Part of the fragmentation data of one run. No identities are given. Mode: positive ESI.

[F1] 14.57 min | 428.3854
159.0061 (90)
169.0247 (82)
175.9952 (72)
176.9865 (88)
198.1291 (74)
199.0315 (126)
210.0806 (78)
256.0623 (117)
261.1678 (73)
263.0601 (77)
276.0843 (76)
337.1821 (77)
426.3671 (166)
428.3903 (999)

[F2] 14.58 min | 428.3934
173.1252 (39)
187.0122 (36)
225.0559 (44)
230.1659 (38)
247.2010 (51)
256.8251 (36)
271.1440 (38)
327.2323 (44)
381.1646 (44)
412.3669 (47)
413.3634 (45)
422.1440 (45)
425.0240 (38)
428.3975 (999)

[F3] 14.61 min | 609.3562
123.9459 (73)
146.9171 (68)
194.1314 (89)
217.1459 (84)
229.1620 (75)
271.1826 (63)
358.2388 (80)
360.3262 (83)
371.1717 (76)
500.2401 (73)
550.3165 (69)
565.5664 (73)
607.3477 (75)
609.3596 (999)

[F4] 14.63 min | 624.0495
393.9839 (51)
413.9874 (34)
456.0000 (40)
476.0082 (53)
478.0011 (72)
540.0202 (192)
541.0222 (31)
558.0304 (66)
622.0467 (999)
624.0473 (36)

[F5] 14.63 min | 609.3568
105.0752 (103)
128.1437 (103)
149.0864 (91)
222.0979 (91)
240.2802 (105)
279.2221 (86)
283.1888 (100)
301.2400 (116)
307.0779 (95)
431.2308 (100)
440.9648 (93)
525.3651 (109)
556.3206 (91)
609.3541 (999)

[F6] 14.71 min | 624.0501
331.9619 (31)
393.9791 (40)
415.9837 (32)
455.9993 (45)
476.0068 (34)
478.0000 (54)
540.0186 (150)
541.0244 (33)
558.0328 (52)
622.0453 (999)

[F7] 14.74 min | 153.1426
96.0824 (214)
97.0082 (83)
97.0787 (91)
98.0853 (140)
110.1057 (100)
110.8516 (129)
111.0924 (78)
112.1025 (112)
121.0835 (71)
123.0998 (117)
125.1128 (90)
135.0963 (107)
138.1168 (116)
153.1430 (999)

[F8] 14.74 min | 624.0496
393.9792 (43)
455.9980 (35)
476.0040 (43)
478.0017 (72)
540.0194 (131)
558.0300 (65)
622.0456 (999)

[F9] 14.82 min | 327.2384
124.0989 (89)
165.1166 (86)
173.1036 (85)
184.1300 (131)
188.0237 (83)
202.1223 (83)
226.1661 (96)
239.1632 (149)
269.0791 (104)
271.1504 (87)
283.0185 (89)
312.1117 (87)
325.2167 (120)
327.2383 (999)

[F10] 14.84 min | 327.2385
71.9959 (106)
117.9630 (179)
119.9793 (85)
147.1197 (108)
153.0025 (83)
168.0850 (113)
207.1322 (104)
211.1231 (85)
220.8804 (131)
227.1505 (93)
238.8858 (89)
281.1986 (98)
283.0517 (91)
327.2355 (999)

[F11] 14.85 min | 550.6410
127.0390 (83)
140.0672 (88)
182.1956 (102)
194.1676 (90)
221.2278 (97)
228.2123 (80)
298.3505 (97)
309.1155 (94)
327.2285 (80)
381.1638 (132)
382.1978 (80)
417.2414 (80)
548.2951 (77)
550.6402 (999)

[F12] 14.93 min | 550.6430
175.1102 (70)
184.1086 (77)
245.1176 (64)
255.1109 (64)
298.3452 (225)
299.3647 (73)
327.2399 (86)
376.0676 (79)
451.7754 (72)
494.0012 (115)
547.5011 (77)
548.3964 (68)
549.0689 (66)
550.6391 (999)

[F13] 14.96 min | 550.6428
136.0688 (59)
137.1398 (93)
321.2196 (64)
327.1967 (67)
327.2255 (72)
343.2344 (60)
358.1419 (67)
371.0730 (61)
397.4409 (64)
425.2136 (69)
495.2522 (65)
517.1879 (77)
533.5394 (70)
550.6409 (999)

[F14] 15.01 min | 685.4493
211.0588 (90)
221.0152 (83)
221.1275 (89)
271.0097 (63)
331.1998 (63)
417.8267 (77)
440.2185 (59)
471.3027 (83)
496.2856 (65)
552.9180 (69)
600.1012 (64)
682.2586 (62)
683.4465 (78)
685.4487 (999)

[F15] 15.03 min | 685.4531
149.1376 (46)
227.0849 (48)
235.0465 (47)
283.0955 (66)
329.2133 (59)
352.2229 (57)
458.2414 (77)
548.3657 (48)
553.3436 (69)
561.9335 (47)
661.2038 (50)
683.0847 (50)
683.5263 (55)
685.4559 (999)

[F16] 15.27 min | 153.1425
96.0804 (91)
96.9810 (119)
97.0906 (88)
112.1005 (91)
125.1082 (237)
126.1087 (123)
137.1094 (80)
138.1167 (83)
153.1424 (999)

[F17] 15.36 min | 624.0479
393.9818 (36)
415.9807 (38)
476.0013 (38)
478.0008 (77)
540.0188 (123)
541.0213 (36)
558.0331 (106)
622.0455 (999)

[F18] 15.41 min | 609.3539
194.9643 (108)
253.1232 (98)
254.9100 (92)
259.0653 (116)
297.1754 (89)
314.1786 (93)
374.0260 (92)
437.2611 (77)
507.3290 (82)
606.4514 (131)
606.6668 (136)
607.4700 (82)
607.6828 (92)
609.3580 (999)

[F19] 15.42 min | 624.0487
393.9811 (36)
455.9978 (66)
457.9974 (31)
476.0096 (69)
478.0023 (88)
540.0181 (111)
558.0290 (49)
622.0444 (999)

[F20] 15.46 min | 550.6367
116.1154 (72)
120.9937 (64)
161.0394 (62)
164.0043 (62)
221.0056 (61)
298.3633 (106)
381.1526 (69)
422.9156 (77)
434.1490 (64)
513.2920 (73)
546.6567 (61)
548.3636 (74)
548.5759 (65)
550.6410 (999)

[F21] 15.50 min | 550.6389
177.1198 (81)
186.8530 (126)
222.9990 (85)
285.2391 (87)
296.3432 (105)
298.3540 (116)
327.0949 (88)
371.9530 (84)
413.2265 (125)
430.2440 (90)
518.1766 (84)
524.3942 (90)
548.5966 (81)
550.6386 (999)

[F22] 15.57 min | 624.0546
393.9803 (40)
415.9874 (32)
455.9938 (44)
476.0020 (39)
477.9939 (55)
540.0231 (149)
541.0347 (32)
558.0254 (52)
622.0445 (999)
622.1408 (44)

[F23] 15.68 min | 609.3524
184.9789 (84)
210.0847 (69)
233.2375 (68)
245.0094 (67)
270.2321 (76)
323.1609 (94)
327.2402 (65)
478.2715 (71)
486.1459 (86)
551.0167 (105)
557.2290 (71)
607.4429 (76)
607.5542 (82)
609.3530 (999)

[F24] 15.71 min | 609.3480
153.1660 (83)
176.9758 (78)
306.2574 (78)
317.1821 (76)
357.2024 (86)
405.0660 (104)
405.9947 (94)
413.3290 (114)
473.1558 (81)
598.0037 (94)
606.3693 (84)
607.3633 (149)
607.6719 (93)
609.3511 (999)

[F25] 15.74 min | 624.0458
267.9477 (35)
291.9435 (35)
331.9560 (43)
393.9803 (48)
415.9811 (60)
456.0007 (37)
476.0098 (46)
477.9949 (76)
540.0140 (141)
558.0242 (81)
622.0417 (999)
624.0394 (50)

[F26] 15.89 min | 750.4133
185.9767 (44)
315.1937 (42)
647.4954 (40)
655.3146 (45)
696.3357 (40)
709.3871 (999)
709.9808 (44)
710.3877 (377)
710.5433 (76)
711.3865 (584)
712.3904 (168)
712.5180 (46)
713.3893 (45)
747.1824 (42)

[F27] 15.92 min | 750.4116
209.1248 (68)
221.1297 (70)
381.2208 (71)
451.1339 (60)
511.1122 (65)
655.3377 (89)
693.3479 (127)
697.5024 (62)
709.3850 (999)
710.3892 (356)
710.7150 (77)
711.3882 (429)
712.3933 (280)
750.4211 (84)

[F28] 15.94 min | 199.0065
108.0487 (121)
115.0068 (107)
121.9668 (104)
128.0673 (101)
130.0726 (96)
130.9683 (183)
132.9675 (141)
141.8300 (131)
148.9803 (999)
150.9766 (402)
152.1208 (89)
158.9719 (718)
159.9768 (104)
160.9732 (248)

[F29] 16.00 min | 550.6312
139.0922 (57)
158.9716 (52)
162.0168 (59)
196.0462 (52)
204.0500 (56)
231.1661 (61)
264.1112 (61)
298.3590 (89)
318.1350 (57)
361.1085 (57)
463.1467 (69)
482.2825 (74)
483.0773 (53)
550.6273 (999)

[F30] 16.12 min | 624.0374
393.9735 (42)
415.9683 (48)
455.9915 (35)
475.9901 (41)
477.9920 (44)
540.0076 (160)
558.0229 (64)
622.0300 (999)
624.0318 (46)

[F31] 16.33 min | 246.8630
107.0579 (141)
112.9065 (98)
124.0875 (999)
125.0881 (140)
128.8708 (108)
148.0860 (471)
149.0866 (150)
154.0771 (156)
155.9828 (94)
162.8728 (112)
165.1123 (273)
189.1098 (181)
220.8789 (100)
227.8698 (101)

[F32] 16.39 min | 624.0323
393.9681 (54)
413.9775 (32)
455.9871 (31)
475.9919 (41)
477.9883 (73)
540.0066 (177)
558.0172 (61)
622.0284 (999)
624.0308 (33)

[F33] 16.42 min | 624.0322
393.9709 (34)
455.9866 (30)
475.9943 (38)
477.9886 (65)
540.0054 (130)
558.0141 (46)
622.0295 (999)

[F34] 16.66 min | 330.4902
172.8595 (292)
180.8881 (279)
188.9130 (213)
190.8710 (999)
200.8717 (307)
202.8682 (329)
208.8831 (472)
218.8644 (222)
220.8853 (192)
226.8937 (712)
236.8738 (187)
246.8656 (490)
264.8704 (483)
282.8811 (198)

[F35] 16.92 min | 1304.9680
560.9890 (57)
622.0265 (106)
681.9603 (54)
683.9551 (242)
685.9503 (104)
701.6769 (62)
701.9559 (999)
702.0831 (63)
702.9594 (268)
703.9589 (598)
704.9527 (67)
711.9562 (143)
712.9675 (60)
1304.9565 (96)

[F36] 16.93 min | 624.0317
393.9706 (34)
477.9871 (44)
540.0031 (111)
558.0139 (40)
622.0287 (999)

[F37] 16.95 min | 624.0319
393.9688 (32)
475.9932 (31)
477.9872 (48)
540.0043 (110)
558.0158 (35)
622.0285 (999)

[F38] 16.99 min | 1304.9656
582.0074 (41)
622.0289 (54)
683.9432 (74)
684.9515 (50)
685.9540 (52)
701.9570 (999)
702.9625 (307)
703.9578 (285)
704.9483 (97)
711.9590 (168)
713.9570 (70)
726.9741 (60)
729.9308 (52)
1304.9774 (115)

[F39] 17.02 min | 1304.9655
582.0084 (67)
683.9425 (95)
684.9678 (49)
685.9363 (66)
701.9612 (999)
702.0746 (46)
702.9645 (166)
703.9574 (482)
704.9330 (47)
704.9723 (67)
711.9537 (151)
712.9675 (51)
713.9419 (53)
1304.9666 (135)

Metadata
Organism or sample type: Homo sapiens
Instrument: maXis
Preparation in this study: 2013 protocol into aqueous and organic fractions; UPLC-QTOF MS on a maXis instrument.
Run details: material: gastrointestinal mucosal biopsy or stool; method: aqueous extract, maXis
Study: Human dataset
Accession: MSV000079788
